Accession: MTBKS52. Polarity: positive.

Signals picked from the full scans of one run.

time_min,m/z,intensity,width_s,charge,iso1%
13.80,114.976,3.0e0,5,-,-
13.83,101.505,1.2e1,3,-,-
13.83,751.528,1.1e1,6,-,-
13.83,482.422,5.3e0,6,-,-
13.83,241.885,2.2e1,4,-,-
13.84,284.916,2.1e1,4,-,-
13.85,156.992,1.3e1,3,-,-
13.86,142.989,2.7e1,5,-,-
13.86,113.963,1.9e1,6,-,-
13.87,110.020,2.3e1,13,-,-
13.87,790.587,1.2e1,5,-,-
13.88,112.519,3.5e1,10,-,-
13.88,161.974,7.7e0,4,-,-
13.89,138.973,8.1e0,6,-,-
13.89,178.997,8.1e0,6,-,-
13.90,245.883,2.5e1,7,-,-
13.90,101.510,1.2e1,9,-,-
13.90,663.456,7.1e0,5,-,-
13.91,156.996,1.4e1,6,-,-
13.92,286.898,7.1e0,4,-,-
13.92,224.989,7.0e0,6,-,-
13.93,111.846,5.1e0,6,-,-
13.94,752.520,3.0e0,8,-,-
13.94,101.013,1.0e1,8,-,-
13.95,142.991,1.9e1,4,-,-
13.95,600.416,1.1e1,4,-,-
13.95,125.973,7.4e0,3,-,-
13.95,634.419,7.1e0,3,-,-
13.95,791.589,7.1e0,6,-,-
13.96,100.012,2.6e1,24,-,-
13.96,110.017,2.1e1,4,-,-
13.96,638.654,5.1e0,5,-,-
13.96,552.559,4.1e0,4,-,-
13.97,140.952,6.1e0,4,-,-
13.97,124.954,4.0e0,3,-,-
13.97,108.958,3.0e0,4,-,-
13.98,100.017,1.7e1,5,-,-
13.98,182.192,9.1e0,5,-,-
13.98,147.957,6.1e0,3,-,-
13.99,114.014,9.1e0,3,-,-
14.00,110.020,2.0e1,3,-,-
14.00,454.449,3.0e0,5,-,-
14.02,182.969,3.7e1,4,-,-
14.02,113.969,1.4e1,4,-,-
14.02,633.430,1.2e1,4,-,-
14.02,165.996,1.1e1,3,-,-
14.02,730.539,6.1e0,3,-,-
14.02,127.969,4.5e0,5,-,-
14.02,102.505,4.1e0,6,-,-
14.03,263.247,1.3e1,4,-,-
14.04,145.958,2.5e1,11,-,-
14.04,600.419,1.3e1,4,-,-
14.04,599.395,1.1e1,6,-,-
14.04,128.953,1.0e1,3,-,-
14.05,114.017,1.0e1,5,-,-
14.05,103.956,5.1e0,4,-,-
14.05,112.100,5.1e0,4,-,-
14.06,110.018,1.8e1,7,-,-
14.06,422.379,1.0e1,7,-,-
14.07,186.979,3.7e1,3,-,-
14.07,117.957,1.3e1,8,-,-
14.07,128.955,1.0e1,6,-,-
14.07,337.143,1.0e1,5,-,-
14.07,269.093,9.1e0,4,-,-
14.07,377.333,6.1e0,4,-,-
14.08,182.966,3.3e1,12,-,-
14.09,110.952,5.5e0,5,-,-
14.10,746.553,1.3e1,5,-,-
14.10,101.009,7.1e0,5,-,-
14.10,149.018,7.1e0,4,-,-
14.11,270.599,1.7e1,5,-,-
14.11,570.465,1.0e1,4,-,-
14.11,751.471,8.8e0,5,-,-
14.11,241.889,2.4e1,8,-,-
14.11,144.983,1.6e1,7,-,-
14.11,185.998,6.9e0,9,-,-
14.12,483.277,3.0e1,7,-,-
14.12,158.965,1.9e1,5,-,-
14.12,599.401,1.2e1,4,-,-
14.14,140.469,3.8e0,6,-,-
14.15,223.988,2.7e1,8,-,-
14.15,160.981,7.1e0,5,-,-
14.16,142.994,1.7e1,7,-,-
14.16,113.517,9.1e0,4,-,-
14.16,554.449,6.4e0,7,-,-
14.16,733.463,4.2e1,4,-,-
14.16,337.271,1.5e1,5,-,-
14.17,284.917,3.0e1,5,-,-
14.17,110.022,2.2e1,6,-,-
14.17,165.991,2.0e1,10,-,-
14.17,102.127,8.6e0,7,-,-
14.17,263.246,5.1e0,2,-,-
14.17,538.189,5.1e0,5,-,-
14.19,533.396,1.3e1,6,-,-
14.19,378.330,6.2e0,5,-,-
14.20,384.696,2.4e1,5,2,64
14.20,224.997,7.1e0,3,-,-
14.20,112.966,6.5e0,7,-,-
14.21,114.017,1.1e1,9,-,-
14.21,746.538,9.1e0,3,-,-
14.21,484.279,8.1e0,5,-,-
14.21,124.959,6.1e0,6,-,-
14.21,128.963,5.9e0,4,-,-
14.22,101.511,8.1e0,5,-,-
14.22,272.100,6.1e0,4,-,-
14.22,527.443,6.1e0,6,-,-
14.22,384.201,4.0e1,4,-,-
14.22,101.012,1.3e1,5,-,-
14.22,422.378,1.1e1,4,-,-
14.22,632.426,5.1e0,4,-,-
14.23,734.463,2.9e1,5,-,-
14.23,385.190,1.6e1,3,-,-
14.23,102.511,4.5e0,5,-,-
14.24,271.195,1.2e1,4,-,-
14.24,117.958,1.1e1,6,-,-
14.24,571.458,9.1e0,3,-,-
14.24,806.366,6.1e0,5,-,-
14.24,686.108,5.7e0,5,-,-
14.25,141.981,4.2e1,6,-,-
14.25,712.463,3.5e1,3,-,-
14.25,467.276,2.6e1,7,-,-
14.25,497.319,2.3e1,3,-,-
14.25,313.905,8.9e0,5,-,-
14.25,551.417,6.1e0,3,-,-
14.26,483.276,3.0e1,16,-,-
14.26,337.280,1.8e1,4,-,-
14.26,537.184,1.8e1,12,-,-
14.26,632.601,5.1e0,4,-,-
14.27,385.198,2.0e1,4,-,-
14.27,619.441,1.6e1,5,-,-
14.27,142.990,1.5e1,4,-,-
14.27,620.605,7.1e0,4,-,-
14.27,384.204,4.2e1,3,-,-
14.27,673.432,2.0e1,7,-,-
14.27,290.613,1.7e1,8,-,-
14.27,271.603,8.1e0,7,-,-
14.28,140.995,4.4e1,22,-,-
14.28,241.888,2.6e1,6,-,-
14.28,573.392,2.0e1,4,-,-
14.28,538.187,7.1e0,7,-,-
14.29,631.407,9.1e0,5,-,-
14.30,661.434,6.1e0,5,-,-
14.31,101.075,3.0e1,6,-,-
14.31,578.194,1.1e1,7,-,-
14.32,146.980,7.1e0,5,-,-
14.32,513.222,5.1e0,4,-,-
14.33,314.280,1.8e1,6,-,-
14.33,620.613,8.1e0,6,-,-
14.33,285.933,5.1e0,4,-,-
14.33,541.201,3.8e1,5,-,-
14.33,291.617,1.8e1,3,-,-
14.33,167.983,6.1e0,5,-,-
14.33,182.194,5.1e0,5,-,-
14.33,552.560,4.1e0,5,-,-
14.34,540.193,2.2e1,10,-,-
14.34,639.138,1.6e1,6,1,57
14.34,510.450,1.1e1,5,-,-
14.34,516.438,6.1e0,5,-,-
14.35,125.973,5.1e0,5,-,-
14.35,511.235,4.9e0,4,-,-
14.36,620.597,1.3e1,5,-,-
14.36,570.478,1.3e1,5,-,-
14.36,550.554,1.0e1,5,-,-
14.36,354.936,7.1e0,7,-,-
14.36,967.552,6.1e0,5,-,-
14.36,215.896,4.1e0,5,-,-
14.36,109.522,4.1e0,5,-,-
14.37,158.962,1.6e1,8,-,-
14.38,241.890,2.0e1,6,-,-
14.38,536.193,1.4e1,6,-,-
14.38,543.196,1.3e1,7,-,-
14.38,468.273,1.3e1,5,-,-
14.38,751.507,6.1e0,5,-,-
14.38,145.960,3.2e1,9,-,-
14.38,101.008,9.1e0,5,-,-
14.39,506.256,1.7e1,4,-,-
14.39,314.273,1.7e1,3,-,-
14.40,467.271,3.4e1,6,-,-
14.40,245.885,2.5e1,6,-,-
14.40,466.420,1.2e1,6,-,-
14.40,159.975,4.1e0,5,-,-
14.40,112.419,3.0e0,8,-,-
14.41,101.072,2.1e1,12,-,-
14.41,113.960,9.1e0,4,-,-
14.41,537.164,7.1e0,4,-,-
14.41,183.959,7.1e0,9,-,-
14.42,270.101,4.1e1,5,-,-
14.43,186.982,3.7e1,27,-,-
14.43,165.989,1.7e1,6,-,-
14.43,337.282,9.1e0,2,-,-
14.44,100.013,2.7e1,6,-,-
14.44,422.390,1.4e1,6,-,-
14.44,578.198,8.1e0,4,-,-
14.44,484.257,6.1e0,5,-,-
14.45,113.970,1.4e1,6,-,-
14.45,685.117,1.2e1,5,-,-
14.45,304.975,1.0e1,4,-,-
14.45,640.132,8.1e0,3,-,-
14.46,399.306,1.4e1,3,-,-
14.46,246.884,6.1e0,5,-,-
